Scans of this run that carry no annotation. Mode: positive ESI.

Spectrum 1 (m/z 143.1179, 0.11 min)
> 20 %:
143.1170
5–20 %:
84.0813	101.0059	83.0004	59.0634	83.9971	101.1053	101.9538

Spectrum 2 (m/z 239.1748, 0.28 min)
> 20 %:
133.0866	84.0813	89.0565	177.1051	180.9768

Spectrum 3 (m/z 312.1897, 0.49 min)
> 20 %:
245.2328	295.2607	245.2151	263.2299	263.2368	295.2534	295.2728	185.1537	221.2251

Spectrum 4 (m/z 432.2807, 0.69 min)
> 20 %:
432.2813	432.2871	415.2527	415.2585	415.2441
5–20 %:
415.2355	415.2729
≤ 5 %:
177.1085	371.2312

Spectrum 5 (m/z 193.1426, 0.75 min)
> 20 %:
193.1452	193.1413	117.0870	59.0534
5–20 %:
117.0931	59.0480	57.0384	58.0684	105.0714	107.0868	109.1066	111.0560	119.1400	123.0784	133.0994	133.9025

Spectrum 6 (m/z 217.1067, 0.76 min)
> 20 %:
217.1062	158.0096	158.0060
5–20 %:
111.1170	98.9740	98.9866

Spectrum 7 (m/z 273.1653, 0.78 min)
> 20 %:
59.0676	83.0878	193.0061	194.9305	197.0430	210.9429	213.1113	228.9512

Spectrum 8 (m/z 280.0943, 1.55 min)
> 20 %:
150.0270	149.0215	150.0236	206.0872	206.0933	205.0844	150.0339
5–20 %:
150.0374

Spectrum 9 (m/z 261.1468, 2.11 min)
> 20 %:
98.9771	200.9616	200.9696	200.9816	153.1741	155.1071	159.0007	172.9852	176.0031	177.0806	199.9274	201.0678	201.9683	216.8735	217.0067	218.9529

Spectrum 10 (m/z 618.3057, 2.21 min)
> 20 %:
618.3010	618.3080
≤ 5 %:
395.2394	494.8005	499.2166	502.2581	514.8018	515.1608	523.4807	541.2009	556.0730	556.8696	558.2708	558.3176	565.3739	565.5822	577.3699	587.2778

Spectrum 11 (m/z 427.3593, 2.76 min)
> 20 %:
427.3578
≤ 5 %:
59.0666	62.9821	315.1327	317.1172	339.0489	341.1777	354.1172	367.1297	369.2199	382.2917

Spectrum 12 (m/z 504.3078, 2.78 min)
> 20 %:
504.3124
5–20 %:
486.2924	486.3080	62.0638	363.3009	147.1270	363.2848

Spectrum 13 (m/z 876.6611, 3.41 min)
> 20 %:
876.6605
≤ 5 %:
624.9484	635.3865	752.8034	752.8616	754.5605	754.7585	770.9767	772.8373	772.9905	783.3524

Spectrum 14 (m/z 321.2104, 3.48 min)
> 20 %:
321.2112
≤ 5 %:
59.0676	84.0786	101.0611	165.1247	219.1033	233.1604	234.1215	234.1626	238.1118	238.1533	243.1616	244.1562	257.1537	260.9720	261.0039

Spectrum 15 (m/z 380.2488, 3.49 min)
> 20 %:
380.2471	321.2060	321.2136	321.1984	321.2187	102.1277	321.2263
5–20 %:
363.3114	195.1178	339.1709

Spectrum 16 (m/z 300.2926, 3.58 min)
> 20 %:
283.1774	283.1821	283.1679	300.2903	133.0850
5–20 %:
89.0592	177.1201	214.9572
≤ 5 %:
283.2606	283.2844	283.3010	283.9197	286.0735

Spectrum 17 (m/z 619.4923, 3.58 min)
> 20 %:
619.4894	619.5000
≤ 5 %:
296.8285	497.7879	502.1191	513.8665	513.9017	516.9265	527.3901	557.8473	557.8840	575.7011	575.8232

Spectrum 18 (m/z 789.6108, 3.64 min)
> 20 %:
789.6166	789.6087
≤ 5 %:
251.1487	281.2450	669.8205	715.5301	726.4448	727.3475	727.7286	727.8735	728.0870	729.9868

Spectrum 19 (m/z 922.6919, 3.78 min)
> 20 %:
922.6776	922.6905	922.6690	922.6991	922.7076	922.6561	922.6476	922.7205	922.7334
5–20 %:
922.6347	922.7463	922.9824	922.5574	922.8536	923.0510
≤ 5 %:
922.3129	922.4545

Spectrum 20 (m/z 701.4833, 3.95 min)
> 20 %:
701.5483	701.5633	701.5745	701.4847	701.5222	701.4772
5–20 %:
701.5034	701.4660	701.5895	701.6007	701.4960	701.5146	701.4510	701.3762	701.8103

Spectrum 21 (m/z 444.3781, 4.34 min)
> 20 %:
444.3738	444.3797	59.0601
≤ 5 %:
59.0742	427.2319	60.0271	185.1190	219.1744	256.1148	278.2463	279.0364	337.1781	339.3245	340.8174	345.3816	347.3142	362.9049	386.1660

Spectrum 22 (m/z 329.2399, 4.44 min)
> 20 %:
329.2405	252.9910	252.9978	98.9828	174.9850	174.9906	174.9944	251.0039
5–20 %:
98.9898	176.9830	250.9927

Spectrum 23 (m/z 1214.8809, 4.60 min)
> 20 %:
1214.8790	1214.8938	1214.8643
5–20 %:
414.2698	714.8478	1009.3370	1048.8448	1081.8168	1082.8533	1091.2336	1091.4017	1092.6156	1122.3264	1131.7037	1132.1410	1133.4487	1152.9154	1153.0688

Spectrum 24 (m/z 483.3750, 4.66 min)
> 20 %:
483.3810	483.3686	474.8577
5–20 %:
474.8485	474.8762	243.1508	340.2183	466.3432	59.0633

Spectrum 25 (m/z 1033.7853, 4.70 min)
> 20 %:
1033.7800
5–20 %:
413.2575	639.7181	643.8702	731.7715	868.2480	878.5449	909.6463	909.6974	909.9318	929.7374	929.7848

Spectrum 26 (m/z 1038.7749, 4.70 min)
> 20 %:
1038.7740	1038.7877	1038.7604
≤ 5 %:
685.2379	713.7407	945.7501	946.8454	955.6697	956.9281	976.6884	977.2492	978.8444	979.0433	979.6711

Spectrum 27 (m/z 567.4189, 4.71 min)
> 20 %:
567.4152	567.4219	549.3999	549.4066
5–20 %:
549.3933	549.4164	427.3051	487.3491	549.3734	505.7570	507.1656	507.2324	507.3438	508.2576	509.3571	513.2708	565.9084

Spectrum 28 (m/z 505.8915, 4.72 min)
> 20 %:
505.8862	505.8926	497.3833
5–20 %:
497.3676	497.3613	497.4023	362.7239	488.8682	504.3239
≤ 5 %:
85.1011

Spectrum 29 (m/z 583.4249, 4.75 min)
> 20 %:
583.4252	583.4184
5–20 %:
565.3940	59.0600	117.1161	373.2593	435.9965	444.2336	479.2604	479.8607	481.3568	482.2034	491.3180	498.9293

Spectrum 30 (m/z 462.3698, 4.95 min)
> 20 %:
445.1183	445.1094	445.1303	429.0793	429.0939	445.1422	445.1005
5–20 %:
341.0154	462.3718

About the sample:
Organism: Homo sapiens
Preparation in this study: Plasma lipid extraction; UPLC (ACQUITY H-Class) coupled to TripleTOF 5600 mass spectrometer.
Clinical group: healthy control
Material: plasma
Dataset: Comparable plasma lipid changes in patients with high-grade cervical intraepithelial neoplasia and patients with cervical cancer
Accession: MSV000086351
